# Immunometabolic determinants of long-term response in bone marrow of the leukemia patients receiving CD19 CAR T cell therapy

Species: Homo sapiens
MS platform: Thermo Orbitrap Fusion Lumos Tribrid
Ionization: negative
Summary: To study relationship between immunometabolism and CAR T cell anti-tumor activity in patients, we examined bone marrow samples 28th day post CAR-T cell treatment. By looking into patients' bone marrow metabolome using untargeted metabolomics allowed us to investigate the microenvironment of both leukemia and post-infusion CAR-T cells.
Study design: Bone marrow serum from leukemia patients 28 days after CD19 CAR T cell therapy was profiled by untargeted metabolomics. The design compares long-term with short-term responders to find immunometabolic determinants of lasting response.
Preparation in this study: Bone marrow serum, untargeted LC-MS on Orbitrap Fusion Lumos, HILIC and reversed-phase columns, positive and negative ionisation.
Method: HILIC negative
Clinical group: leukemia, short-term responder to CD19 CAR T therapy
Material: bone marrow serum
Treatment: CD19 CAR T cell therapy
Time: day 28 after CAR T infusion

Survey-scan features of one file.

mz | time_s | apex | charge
648.390 | 124 | 9.3e4 | -
172.040 | 124 | 6.0e5 | -
261.134 | 124 | 1.2e5 | -
451.147 | 124 | 8.1e4 | -
153.090 | 124 | 7.3e4 | -
129.069 | 125 | 7.8e4 | -
226.073 | 125 | 7.6e4 | -
112.023 | 125 | 1.1e5 | -
267.085 | 126 | 3.0e5 | -
307.104 | 126 | 2.8e5 | -
199.109 | 126 | 1.4e5 | -
247.082 | 128 | 3.7e5 | -
377.122 | 129 | 4.3e5 | 1
194.906 | 129 | 2.0e5 | -
447.312 | 129 | 1.5e5 | -
123.902 | 130 | 1.3e5 | -
610.374 | 130 | 1.1e5 | -
253.041 | 130 | 8.2e4 | -
273.074 | 130 | 1.9e5 | -
317.101 | 130 | 7.7e4 | -
274.025 | 131 | 3.3e5 | 2
227.973 | 131 | 2.4e5 | -
356.172 | 131 | 8.0e4 | -
333.096 | 132 | 9.1e5 | 1
229.048 | 132 | 5.2e5 | -
283.999 | 132 | 2.3e5 | -
288.013 | 132 | 1.8e5 | -
167.011 | 132 | 1.7e5 | -
421.149 | 132 | 1.4e5 | -
309.051 | 132 | 9.2e4 | -
265.947 | 132 | 8.8e4 | -
254.138 | 132 | 7.3e4 | -
286.000 | 133 | 1.1e6 | -
407.281 | 133 | 9.3e5 | 1
119.976 | 133 | 2.6e5 | -
229.039 | 133 | 1.5e5 | -
263.950 | 133 | 2.4e5 | -
343.249 | 133 | 1.6e5 | -
253.108 | 134 | 1.3e5 | -
263.150 | 134 | 7.3e4 | -
135.895 | 134 | 2.9e5 | -
212.911 | 134 | 1.8e5 | -
158.943 | 134 | 1.6e5 | -
290.073 | 134 | 1.1e5 | -
471.113 | 134 | 1.1e5 | -
265.025 | 135 | 8.8e4 | -
293.077 | 136 | 9.6e4 | -
257.947 | 136 | 8.6e4 | -
307.900 | 136 | 8.2e4 | -
176.817 | 136 | 7.5e4 | -
227.033 | 136 | 2.4e5 | -
266.061 | 137 | 8.1e4 | -
289.069 | 137 | 1.2e6 | -
155.002 | 137 | 9.1e5 | -
136.892 | 137 | 8.9e5 | -
315.146 | 137 | 4.2e5 | 1
215.002 | 137 | 4.0e5 | -
174.934 | 137 | 1.9e5 | -
122.985 | 137 | 1.8e5 | -
355.158 | 137 | 1.6e5 | -
472.731 | 137 | 1.3e5 | -
337.236 | 137 | 1.2e5 | -
287.003 | 137 | 1.2e5 | -
257.239 | 137 | 1.2e5 | -
132.900 | 137 | 1.1e5 | -
181.842 | 137 | 1.1e5 | -
98.949 | 137 | 9.2e4 | -
615.850 | 137 | 9.1e4 | -
375.100 | 137 | 8.0e4 | -
301.202 | 137 | 7.9e4 | -
99.009 | 138 | 2.7e5 | -
90.028 | 138 | 1.8e5 | -
467.302 | 138 | 1.5e5 | -
284.083 | 138 | 1.3e5 | -
193.051 | 138 | 1.2e5 | -
353.199 | 138 | 7.2e4 | -
246.075 | 138 | 1.0e6 | 2
118.927 | 138 | 5.1e5 | -
111.045 | 138 | 4.6e5 | -
263.940 | 138 | 3.4e5 | -
157.051 | 138 | 2.9e5 | -
352.213 | 138 | 2.6e5 | -
171.077 | 138 | 1.8e5 | -
288.003 | 138 | 1.8e5 | -
130.066 | 138 | 1.4e5 | -
331.192 | 138 | 1.3e5 | -
283.191 | 138 | 1.3e5 | -
243.124 | 138 | 1.3e5 | -
265.108 | 138 | 8.8e4 | -
170.082 | 138 | 8.2e4 | -
329.176 | 138 | 8.2e4 | -
127.076 | 138 | 7.5e4 | -
160.937 | 139 | 3.9e5 | -
401.088 | 139 | 3.8e5 | 1
98.025 | 139 | 2.3e5 | -
214.965 | 139 | 2.0e5 | -
72.993 | 139 | 1.8e5 | -
245.103 | 139 | 1.4e5 | -
383.190 | 139 | 1.2e5 | -
209.155 | 139 | 1.2e5 | -
245.139 | 139 | 1.1e5 | -
191.056 | 139 | 1.0e5 | -
257.140 | 139 | 1.0e5 | -
271.192 | 139 | 9.0e4 | -
185.962 | 139 | 8.9e4 | -
273.050 | 139 | 8.4e4 | -
142.944 | 139 | 7.4e4 | -
119.017 | 140 | 1.2e6 | -
228.160 | 140 | 4.8e5 | -
243.160 | 140 | 4.1e5 | -
145.087 | 140 | 3.3e5 | -
265.565 | 140 | 3.3e5 | -
115.015 | 140 | 2.9e5 | -
298.120 | 140 | 2.3e5 | -
602.845 | 140 | 2.2e5 | -
299.259 | 140 | 1.9e5 | -
121.044 | 140 | 1.9e5 | -
138.020 | 140 | 1.8e5 | -
317.114 | 140 | 1.8e5 | -
226.569 | 140 | 1.7e5 | -
476.279 | 140 | 1.7e5 | -
341.233 | 140 | 1.4e5 | -
524.279 | 140 | 1.3e5 | -
164.035 | 140 | 1.3e5 | -
353.234 | 140 | 1.3e5 | -
217.108 | 140 | 1.2e5 | -
189.077 | 140 | 1.2e5 | -
254.961 | 140 | 1.1e5 | -
311.223 | 140 | 1.1e5 | -
255.124 | 140 | 1.1e5 | -
239.067 | 140 | 7.2e4 | -
309.171 | 140 | 1.2e6 | -
154.948 | 140 | 1.2e6 | -
185.013 | 140 | 6.5e5 | -
580.363 | 140 | 4.3e5 | 1
265.148 | 140 | 4.3e5 | -
239.129 | 140 | 3.2e5 | -
291.200 | 140 | 3.1e5 | -
248.080 | 140 | 2.8e5 | -
255.114 | 140 | 2.8e5 | -
267.160 | 140 | 2.2e5 | -
167.035 | 140 | 2.1e5 | -
343.213 | 140 | 1.9e5 | -
285.207 | 140 | 1.9e5 | -
509.289 | 140 | 1.7e5 | -
500.279 | 140 | 1.6e5 | -
313.239 | 140 | 1.6e5 | -
163.061 | 140 | 1.6e5 | -
232.979 | 140 | 1.6e5 | -
312.255 | 140 | 1.5e5 | -
478.294 | 140 | 1.4e5 | -
187.051 | 140 | 1.2e5 | -
211.098 | 140 | 1.2e5 | -
473.283 | 140 | 1.1e5 | -
359.208 | 140 | 1.0e5 | -
303.233 | 140 | 9.8e4 | -
183.012 | 140 | 9.6e4 | -
315.127 | 140 | 8.8e4 | -
102.028 | 140 | 7.6e4 | -
148.040 | 141 | 9.8e5 | -
216.078 | 141 | 9.4e5 | -
156.945 | 141 | 7.1e5 | -
471.729 | 141 | 6.3e5 | -
582.378 | 141 | 6.0e5 | 1
297.243 | 141 | 5.8e5 | 1
230.062 | 141 | 5.3e5 | 2
179.038 | 141 | 4.6e5 | -
162.020 | 141 | 3.8e5 | -
143.071 | 141 | 3.1e5 | -
159.943 | 141 | 2.7e5 | -
271.228 | 141 | 2.7e5 | -
227.129 | 141 | 2.3e5 | -
212.002 | 141 | 2.1e5 | -
199.170 | 141 | 1.9e5 | -
111.031 | 141 | 1.6e5 | -
115.046 | 141 | 1.6e5 | -
255.197 | 141 | 1.5e5 | -
405.265 | 141 | 1.5e5 | -
483.729 | 141 | 1.5e5 | -
247.073 | 141 | 1.5e5 | -
173.957 | 141 | 1.4e5 | -
76.970 | 141 | 1.4e5 | -
159.066 | 141 | 1.4e5 | -
445.114 | 141 | 1.3e5 | -
353.216 | 141 | 1.1e5 | -
249.186 | 141 | 1.1e5 | -
367.192 | 141 | 9.1e4 | -
315.181 | 141 | 8.7e4 | -
172.088 | 141 | 1.2e6 | 1
163.076 | 141 | 1.1e6 | 1
94.981 | 141 | 8.0e5 | -
115.043 | 141 | 7.8e5 | -
351.164 | 141 | 7.1e5 | -
220.147 | 141 | 5.9e5 | -
217.042 | 141 | 5.6e5 | 1
196.994 | 141 | 5.3e5 | -
305.216 | 141 | 2.9e5 | -
158.950 | 141 | 2.9e5 | -
269.082 | 141 | 2.6e5 | -
194.906 | 141 | 2.5e5 | -
